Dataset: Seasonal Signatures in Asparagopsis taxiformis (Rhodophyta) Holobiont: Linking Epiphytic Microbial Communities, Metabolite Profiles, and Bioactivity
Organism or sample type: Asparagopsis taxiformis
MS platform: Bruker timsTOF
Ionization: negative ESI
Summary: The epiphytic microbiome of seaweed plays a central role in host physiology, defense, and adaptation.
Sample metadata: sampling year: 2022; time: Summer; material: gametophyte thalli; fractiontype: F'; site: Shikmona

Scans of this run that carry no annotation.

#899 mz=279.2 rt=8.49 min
mz_array = [203.9, 279.2]
intensity_array = [9, 100]

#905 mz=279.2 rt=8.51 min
mz_array = [279.2]
intensity_array = [100]

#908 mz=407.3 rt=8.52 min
mz_array = [290.9, 389.3, 390.3, 391.3, 407.3]
intensity_array = [15, 100, 18, 13, 32]

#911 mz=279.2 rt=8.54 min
mz_array = [279.2]
intensity_array = [100]

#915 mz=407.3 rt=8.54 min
mz_array = [389.3, 390.3, 407.3]
intensity_array = [100, 31, 47]

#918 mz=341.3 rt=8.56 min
mz_array = [281.3, 341.3]
intensity_array = [11, 100]

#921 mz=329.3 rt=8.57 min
mz_array = [295.2, 311.3, 312.3, 314.3, 329.3]
intensity_array = [4, 8, 3, 3, 100]

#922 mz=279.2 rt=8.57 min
mz_array = [227.0, 279.2]
intensity_array = [5, 100]

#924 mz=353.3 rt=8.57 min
mz_array = [183.2, 353.3]
intensity_array = [10, 100]

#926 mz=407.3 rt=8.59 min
mz_array = [389.3, 390.3, 407.3]
intensity_array = [100, 28, 51]

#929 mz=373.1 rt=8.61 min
mz_array = [126.9, 373.1]
intensity_array = [52, 100]

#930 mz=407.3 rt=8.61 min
mz_array = [336.3, 389.3, 390.3, 407.3]
intensity_array = [15, 100, 17, 39]

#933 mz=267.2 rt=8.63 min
mz_array = [206.2, 267.2]
intensity_array = [63, 100]

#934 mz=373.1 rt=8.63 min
mz_array = [126.9, 216.1, 219.1, 355.3, 373.1]
intensity_array = [21, 16, 21, 12, 100]

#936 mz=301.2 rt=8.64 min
mz_array = [241.2, 301.2]
intensity_array = [6, 100]

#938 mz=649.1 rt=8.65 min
mz_array = [116.9, 126.9, 531.1, 575.2, 611.2, 612.1, 613.2, 615.2, 647.1, 649.1]
intensity_array = [7, 23, 8, 11, 8, 9, 8, 11, 21, 100]

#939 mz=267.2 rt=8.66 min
mz_array = [267.2]
intensity_array = [100]

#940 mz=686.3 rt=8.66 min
mz_array = [126.9, 641.6]
intensity_array = [100, 95]

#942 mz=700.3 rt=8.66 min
mz_array = [126.9, 266.0, 312.3, 320.0, 329.2, 476.3, 496.3, 497.3, 641.6]
intensity_array = [47, 16, 100, 16, 24, 16, 14, 26, 43]

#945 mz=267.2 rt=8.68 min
mz_array = [267.2]
intensity_array = [100]

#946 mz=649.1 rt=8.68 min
mz_array = [126.9, 611.2, 613.1, 613.2, 647.1, 649.1]
intensity_array = [28, 9, 13, 28, 24, 100]

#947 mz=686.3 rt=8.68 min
mz_array = [126.9, 312.3, 476.3, 641.6]
intensity_array = [100, 30, 33, 44]

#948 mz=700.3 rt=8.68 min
mz_array = [126.9, 265.0, 312.3, 313.3, 456.3, 476.3, 496.3, 516.3, 560.3, 641.6, 642.6]
intensity_array = [32, 12, 100, 21, 18, 14, 15, 24, 16, 69, 38]

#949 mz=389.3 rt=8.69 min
mz_array = [330.3]
intensity_array = [100]

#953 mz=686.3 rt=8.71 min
mz_array = [126.9, 312.3, 641.6]
intensity_array = [100, 35, 31]

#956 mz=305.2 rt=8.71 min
mz_array = [135.0, 219.1, 220.1, 289.2, 290.2, 305.2]
intensity_array = [10, 100, 18, 56, 18, 71]

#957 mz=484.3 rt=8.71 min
mz_array = [229.4, 312.3, 313.3]
intensity_array = [38, 100, 49]

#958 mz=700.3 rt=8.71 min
mz_array = [305.0, 312.3, 313.3, 476.3, 496.3, 641.6, 642.6]
intensity_array = [20, 100, 22, 22, 27, 78, 32]

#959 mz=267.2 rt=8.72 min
mz_array = [267.2]
intensity_array = [100]

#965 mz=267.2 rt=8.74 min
mz_array = [267.2]
intensity_array = [100]

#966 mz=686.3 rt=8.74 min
mz_array = [126.9, 364.1, 641.6]
intensity_array = [82, 23, 100]

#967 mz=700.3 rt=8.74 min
mz_array = [116.9, 126.9, 227.2, 312.3, 313.3, 477.3, 496.3, 516.3, 641.6, 642.6]
intensity_array = [11, 32, 8, 100, 8, 10, 10, 11, 45, 15]

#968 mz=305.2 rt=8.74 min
mz_array = [145.1, 195.0, 219.1, 220.1, 289.2, 290.2, 305.2]
intensity_array = [12, 12, 100, 22, 55, 18, 36]

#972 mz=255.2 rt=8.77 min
mz_array = [255.2]
intensity_array = [100]

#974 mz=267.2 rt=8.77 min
mz_array = [267.2]
intensity_array = [100]

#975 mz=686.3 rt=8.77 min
mz_array = [126.9, 641.6]
intensity_array = [100, 71]

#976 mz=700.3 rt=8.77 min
mz_array = [126.9, 217.0, 305.0, 312.3, 313.3, 369.3, 426.3, 456.3, 476.3, 496.3, 516.3, 540.3, 641.6, 642.6]
intensity_array = [14, 13, 13, 98, 18, 13, 14, 16, 21, 14, 21, 18, 100, 50]

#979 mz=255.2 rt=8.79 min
mz_array = [255.2]
intensity_array = [100]

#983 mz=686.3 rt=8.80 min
mz_array = [126.9, 225.1, 641.4, 641.6]
intensity_array = [100, 28, 32, 81]

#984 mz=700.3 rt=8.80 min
mz_array = [126.9, 265.0, 285.0, 305.0, 312.3, 395.3, 456.3, 476.3, 496.3, 516.3, 641.5, 641.6, 642.6]
intensity_array = [27, 15, 13, 31, 100, 31, 25, 27, 22, 21, 13, 85, 30]

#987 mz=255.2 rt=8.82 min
mz_array = [151.0, 255.2]
intensity_array = [8, 100]

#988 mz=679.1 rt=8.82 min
mz_array = [103.0, 115.0, 126.9, 315.2, 677.1, 679.1]
intensity_array = [22, 19, 80, 17, 34, 100]

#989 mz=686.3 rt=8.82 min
mz_array = [126.9, 199.1, 313.3, 476.3, 641.4, 686.3, 686.4]
intensity_array = [100, 42, 32, 41, 32, 35, 38]

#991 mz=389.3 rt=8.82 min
mz_array = [329.3]
intensity_array = [100]

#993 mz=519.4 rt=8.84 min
mz_array = [473.4]
intensity_array = [100]

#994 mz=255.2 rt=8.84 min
mz_array = [255.2]
intensity_array = [100]

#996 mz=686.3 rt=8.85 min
mz_array = [126.9, 312.3, 317.1, 641.4, 641.6, 642.6, 686.4]
intensity_array = [100, 65, 31, 41, 67, 38, 53]

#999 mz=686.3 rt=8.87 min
mz_array = [126.9, 209.0, 641.6, 642.6]
intensity_array = [100, 27, 62, 28]

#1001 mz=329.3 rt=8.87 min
mz_array = [311.3, 313.3, 314.3, 329.3]
intensity_array = [12, 14, 4, 100]

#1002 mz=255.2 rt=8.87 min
mz_array = [255.2]
intensity_array = [100]

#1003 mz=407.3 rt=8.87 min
mz_array = [389.3, 390.3, 407.3]
intensity_array = [100, 47, 56]

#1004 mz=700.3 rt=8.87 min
mz_array = [126.9, 130.9, 216.8, 265.0, 312.3, 313.3, 395.3, 456.3, 476.3, 485.6, 496.3, 516.3, 641.6, 642.6]
intensity_array = [13, 10, 8, 12, 100, 16, 8, 10, 34, 9, 16, 11, 73, 26]

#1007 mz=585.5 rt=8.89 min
mz_array = [126.9, 255.2, 256.2, 257.2]
intensity_array = [2, 100, 15, 2]

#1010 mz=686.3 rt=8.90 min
mz_array = [126.9, 255.2, 312.3, 641.6]
intensity_array = [100, 44, 59, 98]

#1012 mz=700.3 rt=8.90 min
mz_array = [126.9, 245.0, 265.0, 312.3, 313.3, 436.3, 456.3, 476.3, 496.3, 497.3, 516.3, 641.6, 642.6, 698.4]
intensity_array = [25, 12, 10, 100, 28, 10, 11, 40, 28, 12, 19, 92, 27, 12]

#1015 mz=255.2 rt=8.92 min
mz_array = [237.2, 255.2, 255.2]
intensity_array = [1, 1, 100]

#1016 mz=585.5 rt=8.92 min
mz_array = [255.2, 256.2]
intensity_array = [100, 16]

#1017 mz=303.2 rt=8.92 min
mz_array = [180.4, 219.1, 242.2, 255.2, 256.2, 257.2, 258.2, 303.2]
intensity_array = [3, 6, 3, 14, 100, 24, 5, 51]

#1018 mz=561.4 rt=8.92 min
mz_array = [126.9, 255.2, 256.2, 305.2, 306.2]
intensity_array = [5, 100, 10, 5, 3]

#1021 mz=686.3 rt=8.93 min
mz_array = [126.9, 255.2, 256.2, 641.6, 642.6]
intensity_array = [100, 84, 31, 68, 45]

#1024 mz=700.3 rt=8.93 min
mz_array = [126.9, 265.0, 305.0, 312.3, 313.3, 456.3, 476.3, 496.3, 516.3, 605.4, 641.6, 642.6, 698.4]
intensity_array = [21, 20, 29, 100, 23, 23, 25, 13, 20, 12, 96, 36, 12]

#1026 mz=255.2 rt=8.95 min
mz_array = [237.2, 255.2, 255.2]
intensity_array = [1, 1, 100]

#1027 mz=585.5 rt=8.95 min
mz_array = [255.2, 256.2]
intensity_array = [100, 12]

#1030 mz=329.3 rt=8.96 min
mz_array = [311.3, 313.3, 313.3, 314.3, 329.3]
intensity_array = [10, 6, 6, 3, 100]

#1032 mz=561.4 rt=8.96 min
mz_array = [126.9, 255.2, 255.2, 256.2, 257.2, 304.2, 305.2, 337.1, 531.7]
intensity_array = [5, 3, 100, 11, 2, 3, 5, 2, 3]

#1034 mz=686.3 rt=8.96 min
mz_array = [126.9, 255.2, 256.2, 312.3, 355.3, 356.3, 615.1, 641.6, 642.6]
intensity_array = [26, 100, 25, 60, 65, 34, 27, 73, 28]

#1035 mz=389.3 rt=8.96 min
mz_array = [329.3]
intensity_array = [100]

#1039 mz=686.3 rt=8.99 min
mz_array = [126.9, 312.3, 355.3, 356.3, 604.4, 641.6]
intensity_array = [15, 8, 100, 45, 7, 17]

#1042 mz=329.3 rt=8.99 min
mz_array = [236.1, 311.3, 313.2, 313.3, 314.3, 329.3]
intensity_array = [3, 11, 3, 6, 3, 100]

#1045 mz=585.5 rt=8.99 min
mz_array = [126.9, 255.2, 256.2, 257.2]
intensity_array = [2, 100, 15, 1]

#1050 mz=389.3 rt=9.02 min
mz_array = [329.3]
intensity_array = [100]

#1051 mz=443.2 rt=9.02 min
mz_array = [113.0]
intensity_array = [100]

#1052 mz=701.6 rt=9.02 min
mz_array = [126.9, 206.1, 259.1, 265.0, 285.0, 312.3, 313.3, 395.3, 456.3, 497.3, 638.7, 641.6, 642.6, 643.6]
intensity_array = [13, 9, 10, 7, 7, 59, 22, 7, 19, 13, 7, 100, 43, 29]

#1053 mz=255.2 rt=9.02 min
mz_array = [255.2, 256.2, 257.2]
intensity_array = [100, 18, 2]

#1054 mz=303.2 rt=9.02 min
mz_array = [255.2, 256.2, 257.2, 303.2]
intensity_array = [7, 36, 4, 100]

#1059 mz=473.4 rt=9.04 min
mz_array = [473.4]
intensity_array = [100]

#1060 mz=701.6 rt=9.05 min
mz_array = [305.0, 312.3, 456.3, 457.3, 476.3, 497.3, 516.3, 517.3, 641.6, 642.6, 642.7, 643.6, 643.6, 701.5]
intensity_array = [18, 57, 12, 7, 12, 12, 9, 10, 100, 48, 8, 11, 13, 7]

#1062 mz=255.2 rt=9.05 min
mz_array = [255.2, 255.3, 256.2, 257.2]
intensity_array = [100, 1, 16, 1]

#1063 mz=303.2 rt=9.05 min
mz_array = [126.9, 256.2, 303.2]
intensity_array = [4, 17, 100]

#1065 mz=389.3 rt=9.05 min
mz_array = [329.3]
intensity_array = [100]

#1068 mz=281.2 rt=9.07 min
mz_array = [263.2, 281.2]
intensity_array = [4, 100]

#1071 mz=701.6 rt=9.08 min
mz_array = [126.9, 255.2, 265.0, 305.0, 312.3, 313.3, 456.3, 476.3, 516.3, 517.3, 641.6, 642.6, 643.6, 643.6]
intensity_array = [21, 6, 23, 6, 40, 15, 7, 9, 15, 6, 100, 44, 13, 7]

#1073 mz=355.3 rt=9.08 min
mz_array = [309.3, 337.3, 353.3, 355.3, 355.3]
intensity_array = [2, 1, 1, 1, 100]

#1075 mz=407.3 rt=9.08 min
mz_array = [389.3, 390.1, 390.3, 391.3, 407.3]
intensity_array = [100, 9, 31, 7, 42]

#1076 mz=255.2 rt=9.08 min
mz_array = [255.2]
intensity_array = [100]

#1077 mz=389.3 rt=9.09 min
mz_array = [304.2]
intensity_array = [100]

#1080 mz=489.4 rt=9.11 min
mz_array = [171.1, 265.2, 429.4]
intensity_array = [77, 69, 100]

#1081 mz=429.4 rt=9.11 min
mz_array = [143.1, 171.1, 171.1, 255.2, 365.2, 366.2, 425.4, 427.4, 429.2, 429.4]
intensity_array = [55, 60, 71, 57, 61, 47, 60, 100, 45, 72]

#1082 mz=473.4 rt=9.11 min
mz_array = [457.3, 473.3, 473.4]
intensity_array = [25, 23, 100]

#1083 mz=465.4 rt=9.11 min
mz_array = [153.0, 389.3, 405.3, 406.3, 407.3, 408.3]
intensity_array = [6, 57, 4, 3, 100, 6]

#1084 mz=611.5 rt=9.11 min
mz_array = [126.9, 281.2, 282.3, 283.3, 533.4]
intensity_array = [2, 100, 15, 2, 2]
